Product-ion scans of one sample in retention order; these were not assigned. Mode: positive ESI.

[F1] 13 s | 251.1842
strong (>30%): 140.9169 158.9269 176.9380 194.9489 234.9602
medium (5-30%): 84.9607 148.9430 170.9267 178.9712 186.9261 198.9369 204.9331 212.9581 214.9157 216.9491 222.9438 232.9268
weak (<5%): 102.9709 120.9770 124.9385 130.9352 138.9912 160.9588 166.9515 168.9878 176.9722 178.9336 206.9698

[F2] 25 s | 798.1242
strong (>30%): 160.0748
medium (5-30%): 161.0781 177.1016 622.0289
weak (<5%): 178.1032 623.0349

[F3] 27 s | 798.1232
strong (>30%): 160.0748
medium (5-30%): 161.0774 177.1004 622.0285
weak (<5%): 623.0307

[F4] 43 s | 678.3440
strong (>30%): 480.2095 678.3456
medium (5-30%): 143.0807 147.1131 157.1304 157.1746 171.1450 177.0886 185.1283 199.1500 200.1516 213.0904 245.1097 256.0901 262.1394 263.1384 286.1830 287.1768 314.1696 334.1053 357.1772 366.1697 391.1156 393.1780 415.2163 455.6505 469.9924 481.2137

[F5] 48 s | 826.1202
strong (>30%): 622.0291
medium (5-30%): 188.0693 205.0962 623.0313
weak (<5%): 146.0591 189.0720 540.0068 624.0372

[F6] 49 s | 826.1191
strong (>30%): 188.0696 622.0292
medium (5-30%): 205.0967 623.0314
weak (<5%): 146.0594 189.0725 206.0991 540.0011 624.0295

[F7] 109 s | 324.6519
strong (>30%): 110.0717 228.1122
medium (5-30%): 81.0460 91.0512 111.0544 111.0733 119.0521 136.0752 166.0604 174.0929 176.0747 177.0760 181.1024 211.0884 253.0904 271.1039 281.0898 284.1047 299.1173 301.1260
weak (<5%): 110.0255 206.0488 222.0239 236.0666 251.0902 273.1338 274.1377 322.1252

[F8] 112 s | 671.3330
strong (>30%): 195.0874 239.1124 338.1806 671.3366
medium (5-30%): 166.0639 167.0886 185.0576 209.1383 211.1131 221.1054 222.0883 223.0876 237.1333 238.1306 240.1170 292.1917 320.1741 370.9364 380.1395 396.1637 406.1680 421.1933 424.1609 453.2093 540.2399 557.2007 558.2007 570.2887

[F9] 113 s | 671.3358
strong (>30%): 239.1113 338.1795 671.3349
medium (5-30%): 138.0666 167.0900 195.0847 204.0770 209.1406 211.1173 221.1075 222.0854 237.1319 240.1163 266.9095 334.1460 339.1833 424.1535 439.1910 447.0771 453.2136 513.1774 522.2296 539.1935 540.2333 540.2667 557.1945 623.0137 626.2519

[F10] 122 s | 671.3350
strong (>30%): 239.1132 671.3348
medium (5-30%): 167.0931 195.0860 209.1399 211.1200 222.0847 240.1163 338.1805 339.1802 380.1530 453.2106 540.2387 557.1937 570.2824 626.2579 653.3224
weak (<5%): 166.0639 166.0955 178.0613 196.0841 204.0757 219.1335 221.1065 424.1532 558.2013 623.0391 624.0327

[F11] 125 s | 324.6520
strong (>30%): 110.0714 228.1123
medium (5-30%): 111.0736 136.0760 162.0550 166.0605 181.1062 229.1137 253.0922 271.1033 273.1329 284.1015 299.1121 301.1282 302.1323
weak (<5%): 95.0600 107.0511 108.0550 120.0555 134.0677 137.0824 138.0648 146.0602 174.0909 225.0950 235.0812 240.1089 256.1048

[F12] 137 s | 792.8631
strong (>30%): 186.0773 197.0425 204.0851 290.0884 456.7510 558.2890
medium (5-30%): 121.0270 126.0541 138.0541 144.0629 167.0325 200.0584 216.0537 272.0786 291.0853 308.0962 308.1708 328.1132 457.2522 543.5504 558.7939 559.2913 615.3239 616.3253 639.3164 639.8042 640.3206 665.1437

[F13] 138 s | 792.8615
strong (>30%): 144.0646 167.0320 185.0911 186.0740 197.0423 204.0858 290.0862 456.7487 558.2899 558.7918 615.3176
medium (5-30%): 121.0291 126.0520 138.0541 157.0946 168.0638 179.0343 187.0784 215.0572 246.0941 291.0826 298.1684 308.1015 579.2944 598.3065 639.3301 639.8047 728.4092

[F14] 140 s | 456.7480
strong (>30%): 157.0963 158.0953 181.0954 185.0902 199.1073 308.1634 329.1582
medium (5-30%): 112.0856 155.0829 159.0976 171.1101 172.1015 173.0878 175.1165 183.1507 186.0861 211.1452 215.1120 225.1005 232.1416 243.1090 252.1329 252.1684 269.1223 280.1632 312.1276 339.1646 417.2160

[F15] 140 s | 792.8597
strong (>30%): 167.0339 186.0757 197.0421 204.0855 290.0873 558.2894 558.7928 615.3189
medium (5-30%): 126.0545 138.0533 144.0675 168.0651 185.0905 198.0425 215.0509 232.0821 272.0790 298.1773 308.0971 366.1392 409.7064 456.7490 457.2469 559.2935 616.3220 639.3102 640.3098 728.3997

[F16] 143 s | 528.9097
strong (>30%): 126.0546 138.0526 144.0662 157.0965 167.0319 185.0895 186.0751 197.0440 290.0868
medium (5-30%): 121.0288 129.1016 151.0381 179.0354 181.0991 187.0843 199.1065 204.0896 214.0713 215.0578 215.1112 252.1305 270.1409 272.0752 280.1637 298.1771 308.1650 329.1583 518.2673

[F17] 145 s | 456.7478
strong (>30%): 157.0964 185.0911
medium (5-30%): 86.0982 158.0949 171.1115 172.1067 173.0919 175.1180 181.0961 183.1485 186.0888 199.1066 215.1134 232.1404 243.1080 252.1333 270.1429 280.1625 287.1342 308.1638 312.1301 329.1542 346.1851 384.1900 400.1937 417.2205
weak (<5%): 145.0964 311.1462

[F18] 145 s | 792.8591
strong (>30%): 138.0556 186.0756 204.0862 290.0864 456.7495 558.2867 558.7916 615.3193
medium (5-30%): 121.0280 126.0544 144.0642 157.0940 167.0338 168.0644 185.0914 187.0799 197.0434 215.0551 272.0773 298.1763 308.0985 308.1624 366.1401 559.2881 616.3210 639.3156 639.8126 640.3172

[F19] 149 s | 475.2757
strong (>30%): 169.1084 197.1035 215.1390 285.2015 314.1798 331.2083 461.2520
medium (5-30%): 86.0981 112.0887 129.0640 129.1024 154.0957 155.0797 157.1024 166.0890 186.1305 197.1284 226.1510 243.1306 254.1510 268.1735 296.1738 301.0682 302.0801 371.0633 372.0767 415.2418 430.6825

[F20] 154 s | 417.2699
strong (>30%): 86.0974 187.1434 191.1012 199.1794 201.0870
medium (5-30%): 142.1214 145.0949 169.1319 173.0908 192.1035 197.1264 200.1839 215.1374 227.1731 286.1738 287.1769 399.2563
weak (<5%): 129.1050 130.0487 155.0822 188.1476 202.0848 216.1429 228.1748 304.1792 310.2185 314.1711 328.2180

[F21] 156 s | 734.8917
strong (>30%): 244.1285
medium (5-30%): 147.0753 245.1322 464.2424 726.3843 734.8949
weak (<5%): 101.0706 130.0466 131.0549 148.0821 199.1630 200.0998 208.1121 209.0879 227.0997 228.1680 244.0876 246.1289 355.1674 426.1932 433.9979 450.2409 455.7334 514.2604 613.3207 613.8268 683.3080 700.3305

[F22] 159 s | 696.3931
strong (>30%): 129.1018 253.1160 696.3922
medium (5-30%): 175.1070 185.0905 203.1044 214.1222 221.1293 242.1839 249.1223 258.1425 277.1656 307.2131 332.1587 341.1851 343.2421 350.1712 426.2708 444.2801 455.2076 478.2608 506.2581 573.3499 583.3109 591.3560 603.5861 622.0246 678.3748

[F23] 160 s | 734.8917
strong (>30%): 244.1281
medium (5-30%): 147.0780 245.1312 246.1353 372.1909 439.2478 447.2365 450.2375 455.7417 464.2450 644.0161 727.3795 734.8887
weak (<5%): 147.1262 199.1104 327.2309 359.1422 365.9057 415.2314 420.2024 423.2377 462.0800 471.7286 559.8228 600.3365 613.3423 649.3474 700.3417

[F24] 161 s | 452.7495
strong (>30%): 130.0862 175.1090 185.0916 203.1032 255.1439
medium (5-30%): 112.0786 115.0884 140.0802 155.1171 157.0964 158.0928 171.1469 173.1261 186.0905 199.1429 201.1230 203.1184 204.1249 212.1367 230.1486 256.1444 272.1699 284.1584 312.1646 329.1912 338.1819 356.1901 373.2223

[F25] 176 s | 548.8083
strong (>30%): 155.0805 183.1478 262.1510
medium (5-30%): 115.0854 127.0852 129.1017 147.0741 153.1012 158.0896 172.1063 175.1198 183.1157 188.0737 201.1243 211.1427 215.1364 233.0925 245.1282 263.1487 268.1637 269.1215 286.1491 353.2527 360.1975 463.7543 471.2321 488.2535 504.2959

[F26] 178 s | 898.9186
strong (>30%): 898.9189
medium (5-30%): 129.0996 189.0851 217.0814 226.1153 231.0940 244.1265 300.1173 346.1239 445.2503 618.8357 661.3266 791.3845
weak (<5%): 213.0874 245.1287 271.1378 274.1002 429.1615 446.2643 544.1931 562.2043 577.2727 662.3326 675.8423 676.3418 775.4210 790.8862 890.9059

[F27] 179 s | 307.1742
strong (>30%): 84.0832 129.1025 130.0850 153.1012 159.1107
medium (5-30%): 85.0837 86.0991 104.0572 114.0563 114.0920 120.0823 130.1065 139.0861 142.0662 147.1090 181.1252 187.1064 190.0700 201.0998 201.1272 202.1084 211.1644 229.0945 239.1618 254.1542 256.1650 279.1489 299.3231

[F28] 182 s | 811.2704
strong (>30%): 187.0708 205.0816 314.1330 383.1555 401.1667 417.1250 629.2758 718.3253 719.3314
medium (5-30%): 136.0752 141.0651 159.0739 170.0455 173.1265 229.1173 231.0586 245.0762 279.0985 296.1211 302.0984 346.0885 399.1160 509.1507 552.1897 580.1887 630.2796 695.2126 806.2393

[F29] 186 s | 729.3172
strong (>30%): 104.0537 136.0736 188.0728 226.1176 233.0952 261.0897 418.2280
medium (5-30%): 147.1105 199.1826 233.1266 241.0821 244.1586 245.0749 251.0993 263.0877 331.1938 356.1005 357.2864 371.1651 374.1219 390.1285 395.7085 501.2757 505.1643 506.1618 565.3018 640.2251 668.2325

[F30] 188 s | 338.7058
strong (>30%): 84.0819 129.1010 167.1167 185.1269 197.1641 224.1745 270.1803
medium (5-30%): 86.0981 104.0534 110.0716 117.0368 139.0873 140.1083 141.1025 152.1440 173.0930 191.0995 195.1113 195.1471 199.1789 207.1477 212.1372 215.1216 225.1643 252.1694 260.1438 280.2016 311.1779

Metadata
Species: Mus musculus
Mass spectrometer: impact
Method: C18 RP-UHPLC, Bruker Maxis Impact, positive ESI
Extract: methanol-water (1:1)
Material: caecum tissue
Health: colorectal cancer
Title: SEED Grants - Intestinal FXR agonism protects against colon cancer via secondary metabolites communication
